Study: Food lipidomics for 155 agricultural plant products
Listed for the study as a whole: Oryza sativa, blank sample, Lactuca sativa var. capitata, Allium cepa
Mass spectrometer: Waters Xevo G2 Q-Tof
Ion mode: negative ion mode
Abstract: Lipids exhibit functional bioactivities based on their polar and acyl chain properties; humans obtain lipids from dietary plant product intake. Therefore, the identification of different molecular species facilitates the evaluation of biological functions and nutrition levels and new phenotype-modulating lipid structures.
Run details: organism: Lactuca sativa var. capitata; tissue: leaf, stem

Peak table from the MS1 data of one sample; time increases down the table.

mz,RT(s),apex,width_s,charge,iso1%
160.841,490,1.7e2,2,-,-
320.715,490,1.4e2,1,-,-
589.597,491,2.9e2,1,-,-
221.841,491,2.0e2,3,-,-
694.464,492,3.1e2,2,-,-
195.807,492,4.7e2,3,-,-
692.443,492,2.4e2,2,-,-
840.590,492,1.9e2,1,-,-
123.056,492,2.3e2,1,-,-
137.030,492,2.1e2,1,-,-
124.050,492,2.0e2,2,-,-
142.882,492,2.7e2,3,-,-
769.439,493,1.7e2,3,-,-
672.478,493,3.1e2,2,1,60
150.068,493,1.4e2,2,-,-
219.845,493,2.2e2,3,-,-
231.933,494,1.9e2,3,-,-
590.596,494,2.8e2,2,-,-
695.471,494,4.0e2,2,-,-
110.031,495,3.7e2,1,-,-
197.811,495,3.6e2,1,-,-
216.913,495,1.5e2,2,-,-
123.053,495,1.6e2,4,-,-
824.556,495,1.5e2,2,-,-
106.042,496,2.8e2,1,-,-
199.804,496,3.3e2,2,-,-
139.007,496,1.8e2,4,-,-
182.835,496,1.3e2,2,-,-
201.961,497,1.9e2,1,-,-
110.035,497,1.7e2,1,-,-
146.967,497,3.0e2,4,-,-
187.945,497,2.4e2,1,-,-
122.039,497,1.3e2,2,-,-
671.460,498,5.6e2,5,1,66
563.572,498,2.6e2,2,-,-
219.848,498,2.5e2,3,-,-
106.042,498,3.1e2,1,-,-
937.540,498,2.5e2,2,-,-
144.877,498,2.0e2,2,-,-
485.280,498,1.8e2,2,-,-
669.441,499,2.9e2,2,-,-
694.451,499,2.4e2,2,-,-
144.884,499,3.6e2,2,-,-
320.714,499,4.8e2,2,-,-
195.814,499,4.5e2,3,-,-
106.038,499,2.0e2,2,-,-
199.805,500,2.8e2,7,-,-
136.057,500,1.6e2,1,-,-
216.912,500,1.4e2,2,-,-
195.811,500,4.2e2,4,-,-
669.449,500,5.6e2,2,-,-
142.881,500,3.0e2,4,-,-
318.721,500,1.8e2,1,-,-
563.579,501,4.0e2,5,-,-
127.050,501,1.7e2,3,-,-
320.720,501,1.6e2,2,-,-
485.293,501,2.1e2,2,-,-
124.053,501,1.8e2,5,-,-
670.454,502,2.0e2,4,-,-
324.713,502,2.0e2,2,-,-
697.479,502,1.9e2,2,-,-
106.042,502,1.9e2,2,-,-
160.843,503,1.7e2,3,-,-
699.489,503,1.4e2,3,-,-
144.883,503,2.7e2,2,-,-
672.481,503,2.4e2,1,-,-
187.947,503,2.3e2,2,-,-
219.845,503,2.0e2,3,-,-
683.632,503,2.9e2,3,-,-
195.816,503,4.1e2,2,-,-
683.641,503,2.7e2,2,1,47
219.849,504,3.3e2,4,-,-
769.447,504,1.3e2,3,-,-
672.469,504,4.2e2,1,-,-
150.069,504,1.8e2,3,-,-
791.421,504,1.3e2,2,-,-
195.811,504,3.6e2,3,-,-
107.024,504,2.2e2,2,-,-
106.038,505,3.0e2,1,-,-
696.483,505,5.1e2,1,-,-
142.883,505,3.2e2,3,-,-
134.040,506,1.4e2,5,-,-
683.652,506,1.7e2,2,-,-
756.457,506,1.4e2,2,-,-
671.473,506,5.6e2,5,-,-
106.042,506,2.3e2,3,-,-
697.477,506,4.4e2,1,-,-
148.051,506,2.6e2,2,-,-
255.827,507,1.4e2,3,-,-
938.539,507,1.8e2,1,-,-
695.468,507,5.3e2,4,-,-
322.723,507,2.4e2,2,-,-
182.838,509,1.3e2,1,-,-
142.884,509,3.0e2,1,-,-
769.447,509,1.4e2,2,-,-
146.880,509,1.7e2,4,-,-
195.813,510,3.7e2,2,-,-
199.811,510,1.6e2,1,-,-
181.941,510,1.8e2,2,-,-
694.461,510,2.8e2,2,-,-
106.041,511,4.0e2,1,-,-
673.478,511,2.1e2,3,-,-
216.911,511,1.9e2,1,-,-
142.879,511,2.6e2,3,-,-
669.464,511,2.0e2,2,-,-
697.484,511,1.9e2,4,-,-
110.041,511,1.5e2,2,-,-
221.847,511,1.9e2,2,-,-
197.808,512,5.0e2,11,-,-
691.436,512,2.3e2,5,-,-
160.844,512,1.7e2,3,-,-
148.051,512,1.7e2,1,-,-
199.809,512,2.4e2,3,-,-
322.722,512,2.4e2,4,-,-
137.015,512,1.2e2,2,-,-
144.881,513,2.9e2,3,-,-
197.811,513,4.8e2,2,-,-
693.453,513,4.7e2,11,-,-
136.056,513,2.2e2,2,-,-
216.902,513,2.0e2,2,-,-
146.966,514,2.2e2,5,-,-
181.941,514,1.5e2,2,-,-
123.058,514,1.6e2,2,-,-
107.026,514,1.5e2,1,-,-
318.721,515,1.6e2,2,-,-
142.884,515,2.8e2,3,-,-
226.902,515,2.0e2,3,-,-
124.054,515,1.7e2,3,-,-
669.454,516,3.9e2,2,-,-
219.848,516,2.5e2,6,-,-
181.935,516,2.5e2,2,-,-
148.052,516,1.3e2,2,-,-
187.942,516,2.2e2,2,-,-
672.485,516,3.0e2,1,1,29
322.716,516,3.7e2,2,-,-
134.038,516,2.3e2,2,-,-
106.043,516,2.0e2,7,-,-
136.051,516,1.4e2,2,-,-
123.059,517,2.5e2,1,-,-
110.039,517,2.0e2,2,-,-
293.177,517,1.4e2,1,-,-
756.455,518,2.9e2,2,-,-
181.938,518,1.4e2,1,-,-
148.049,518,2.3e2,2,-,-
937.545,518,1.6e2,2,-,-
197.808,518,3.6e2,3,-,-
127.052,518,2.6e2,3,-,-
137.010,519,2.4e2,1,-,-
791.413,519,2.3e2,2,-,-
144.880,519,4.1e2,1,-,-
696.472,519,2.4e2,5,1,70
136.044,519,2.3e2,1,-,-
318.721,519,1.4e2,2,-,-
182.835,520,2.0e2,2,-,-
181.942,520,1.3e2,1,-,-
485.281,520,2.5e2,1,-,-
123.054,520,1.6e2,4,-,-
106.041,520,2.4e2,1,-,-
937.537,520,1.4e2,1,-,-
691.441,521,2.3e2,1,-,-
257.821,521,1.5e2,2,-,-
124.051,521,2.1e2,2,-,-
485.289,521,1.6e2,1,-,-
671.467,522,5.3e2,4,1,56
144.882,522,4.4e2,2,-,-
125.039,522,2.2e2,1,-,-
221.847,522,1.7e2,2,-,-
216.906,522,1.3e2,2,-,-
693.447,523,4.8e2,3,-,-
320.717,523,2.9e2,2,-,-
106.039,523,2.0e2,1,-,-
160.844,523,2.6e2,3,-,-
136.051,523,1.5e2,4,-,-
146.967,524,2.2e2,2,-,-
219.850,524,1.5e2,3,-,-
219.846,524,2.2e2,2,-,-
697.479,524,1.7e2,1,-,-
187.939,524,1.8e2,3,-,-
693.455,525,3.9e2,3,1,63
139.009,525,2.2e2,3,-,-
216.913,525,3.5e2,2,-,-
199.810,525,3.1e2,1,-,-
162.841,525,1.7e2,2,-,-
673.481,526,1.9e2,4,-,-
669.450,526,4.1e2,7,-,-
219.846,526,2.9e2,5,-,-
320.719,526,2.5e2,2,-,-
485.288,526,1.6e2,1,-,-
124.051,527,1.7e2,1,-,-
617.622,527,3.1e2,3,-,-
123.055,527,2.6e2,1,-,-
197.806,528,3.3e2,2,-,-
320.715,528,2.8e2,4,-,-
618.632,528,1.8e2,1,-,-
162.840,528,1.5e2,7,-,-
195.814,529,2.2e2,2,-,-
139.007,529,1.4e2,2,-,-
146.964,529,3.9e2,3,-,-
134.038,529,2.3e2,1,-,-
148.053,529,2.0e2,2,-,-
171.948,529,1.2e2,2,-,-
694.452,530,2.9e2,3,-,-
672.477,530,3.5e2,2,-,-
226.900,530,1.3e2,5,-,-
257.818,530,4.7e2,1,-,-
127.052,530,2.4e2,2,-,-
124.051,530,2.2e2,3,-,-
485.285,530,2.1e2,4,-,-
142.883,531,3.5e2,2,-,-
182.835,531,1.4e2,1,-,-
144.884,531,3.7e2,1,-,-
756.445,531,2.8e2,2,-,-
691.425,531,3.0e2,1,-,-
669.453,531,3.5e2,1,-,-
187.940,532,2.0e2,2,-,-
322.719,533,2.6e2,3,-,-
320.715,533,2.2e2,2,-,-
324.709,533,3.4e2,2,-,-
106.043,533,2.0e2,4,-,-
670.456,533,1.5e2,2,-,-
694.449,534,4.2e2,1,-,-
197.809,534,4.2e2,3,-,-
199.805,534,2.6e2,5,-,-
136.050,534,2.0e2,2,-,-
182.836,535,2.9e2,3,-,-
669.459,535,2.2e2,2,-,-
696.473,535,2.8e2,3,-,-
672.471,535,2.8e2,2,-,-
697.490,535,3.8e2,1,-,-
696.462,535,2.8e2,4,-,-
694.461,536,2.9e2,1,-,-
197.811,536,4.5e2,4,-,-
148.055,537,2.7e2,2,-,-
125.034,537,1.4e2,1,-,-
112.986,537,1.4e2,2,-,-
182.841,537,4.1e2,2,-,-
127.051,537,1.7e2,2,-,-
109.036,538,4.9e2,2,-,-
142.886,538,2.7e2,4,-,-
157.932,538,2.4e2,2,-,-
199.803,539,4.8e2,1,-,-
110.039,539,1.7e2,2,-,-
320.730,539,2.3e2,1,-,-
696.466,540,3.0e2,1,-,-
195.812,540,2.9e2,5,-,-
693.459,540,4.6e2,2,-,-
199.808,540,3.2e2,3,-,-
139.008,541,2.5e2,1,-,-
146.966,541,2.4e2,1,-,-
162.891,541,1.2e2,2,-,-
320.711,541,2.6e2,3,-,-
697.481,541,2.0e2,2,-,-
110.025,542,1.3e2,2,-,-
758.450,542,2.0e2,1,-,-
142.881,542,1.6e2,1,-,-
669.438,542,4.5e2,2,-,-
694.440,542,3.2e2,1,-,-
696.471,543,2.0e2,1,-,-
318.720,543,1.5e2,2,-,-
324.726,543,1.2e2,2,-,-
322.713,543,3.5e2,2,-,-
670.460,543,1.9e2,2,-,-
226.896,543,1.8e2,2,-,-
672.477,544,3.6e2,2,-,-
136.051,544,3.0e2,2,-,-
123.054,544,2.2e2,1,-,-
146.966,544,1.8e2,1,-,-
124.048,545,2.3e2,1,-,-
138.023,545,1.3e2,1,-,-
669.446,546,3.4e2,3,-,-
195.812,546,3.3e2,3,-,-
696.469,546,2.9e2,1,-,-
182.839,546,1.8e2,2,-,-
756.447,547,1.7e2,3,-,-
142.883,547,3.2e2,4,-,-
670.444,547,1.6e2,2,-,-
255.828,547,1.5e2,5,-,-
199.805,548,2.9e2,2,-,-
113.002,548,1.5e2,3,-,-
187.943,548,1.8e2,4,-,-
110.040,548,1.5e2,2,-,-
693.451,548,3.9e2,6,-,-
696.460,548,3.6e2,1,-,-
157.933,548,2.2e2,2,-,-
120.061,548,1.7e2,3,-,-
219.849,549,3.2e2,2,-,-
146.967,549,3.5e2,1,-,-
320.714,549,3.5e2,2,-,-
106.041,550,2.5e2,4,-,-
324.719,550,2.4e2,1,-,-
669.442,550,4.5e2,1,-,-
134.043,550,1.8e2,2,-,-
155.048,551,2.3e2,2,-,-
133.043,552,2.8e2,2,-,-
974.815,552,3.9e2,3,-,-
124.050,552,1.8e2,4,-,-
866.674,552,2.6e2,2,-,-
106.047,552,1.9e2,2,-,-
110.044,552,1.4e2,1,-,-
130.043,552,1.4e2,2,-,-
219.850,552,1.8e2,2,-,-
829.713,553,4.6e2,3,-,-
975.818,553,4.5e2,3,-,-
146.881,553,1.8e2,1,-,-
169.877,553,1.6e2,2,-,-
485.281,553,1.8e2,1,-,-
107.022,553,2.3e2,1,-,-
195.811,554,3.4e2,4,-,-
324.712,554,1.7e2,4,-,-
121.029,554,4.4e2,2,-,-
123.056,554,3.6e2,2,-,-
974.807,554,5.3e2,3,1,63
144.880,554,2.4e2,2,-,-
322.710,554,1.7e2,2,-,-
224.901,554,1.7e2,2,-,-
695.462,555,4.0e2,2,-,-
142.878,555,2.7e2,2,-,-
127.055,555,1.7e2,4,-,-
144.888,555,3.3e2,2,-,-
696.465,555,3.3e2,3,-,-
181.938,556,1.8e2,2,-,-
199.807,556,1.3e2,3,-,-
694.454,556,3.4e2,1,-,-
697.480,556,1.9e2,2,-,-
124.050,556,1.5e2,3,-,-
673.485,556,1.4e2,2,-,-
123.059,556,3.6e2,1,-,-
320.720,556,3.4e2,3,-,-
121.033,556,2.4e2,2,-,-
694.478,556,2.1e2,2,-,-
974.817,557,3.4e2,2,-,-
130.037,557,1.3e2,2,-,-
195.815,557,4.8e2,2,-,-
669.442,557,3.3e2,1,-,-
144.884,557,2.5e2,2,-,-
138.020,557,1.3e2,4,-,-
693.446,557,4.8e2,7,-,-
197.812,558,2.9e2,2,-,-
142.881,558,2.3e2,1,-,-
195.816,558,4.4e2,2,-,-
187.943,558,2.2e2,4,-,-
199.803,558,2.0e2,1,-,-
322.713,559,3.5e2,3,-,-
734.456,559,1.6e2,3,-,-
669.452,559,3.0e2,2,-,-
695.459,559,5.1e2,3,-,-
974.809,559,1.4e2,4,-,-
106.041,560,3.2e2,3,-,-
696.472,560,2.4e2,3,-,-
756.441,560,1.3e2,5,-,-
136.053,560,1.3e2,3,-,-
219.841,560,1.6e2,2,-,-
938.512,560,2.2e2,2,-,-
672.471,561,3.4e2,3,1,65
322.717,561,2.6e2,2,-,-
136.052,561,1.4e2,1,-,-
123.061,561,1.3e2,2,-,-
485.279,562,2.5e2,1,-,-
201.962,562,1.3e2,3,-,-
137.032,562,2.3e2,1,-,-
139.051,562,1.6e2,5,-,-
106.043,562,5.1e2,1,-,-
194.928,563,1.7e2,2,-,-
694.447,563,2.5e2,3,-,-
320.718,564,3.6e2,2,-,-
669.455,564,3.2e2,2,-,-
199.808,564,2.4e2,1,-,-
134.038,564,1.2e2,2,-,-
194.081,565,1.3e2,1,-,-
124.054,565,2.5e2,2,-,-
181.940,565,2.0e2,4,-,-
485.285,565,1.9e2,3,-,-
324.719,565,2.2e2,4,-,-
123.021,565,1.3e2,2,-,-
146.968,565,3.3e2,3,-,-
107.023,565,1.5e2,2,-,-
160.842,565,1.3e2,4,-,-
137.031,566,1.6e2,3,-,-
255.823,566,1.5e2,2,-,-
672.470,566,2.6e2,2,-,-
127.052,566,1.7e2,3,-,-
219.853,566,1.6e2,2,-,-
144.880,566,3.1e2,6,-,-
697.465,566,1.6e2,2,-,-
669.446,567,2.8e2,1,-,-
320.722,567,3.2e2,3,-,-
219.847,567,2.4e2,4,-,-
696.473,567,2.5e2,5,-,-
119.948,567,1.9e2,3,-,-
106.043,568,3.3e2,1,-,-
182.839,568,2.5e2,2,-,-
124.049,568,1.5e2,1,-,-
221.846,568,1.3e2,3,-,-
694.443,569,2.3e2,3,-,-
134.034,569,1.7e2,1,-,-
318.715,569,1.3e2,3,-,-
756.442,569,1.8e2,2,-,-
142.881,570,2.6e2,2,-,-
485.290,570,2.6e2,1,-,-
938.542,570,1.3e2,3,-,-
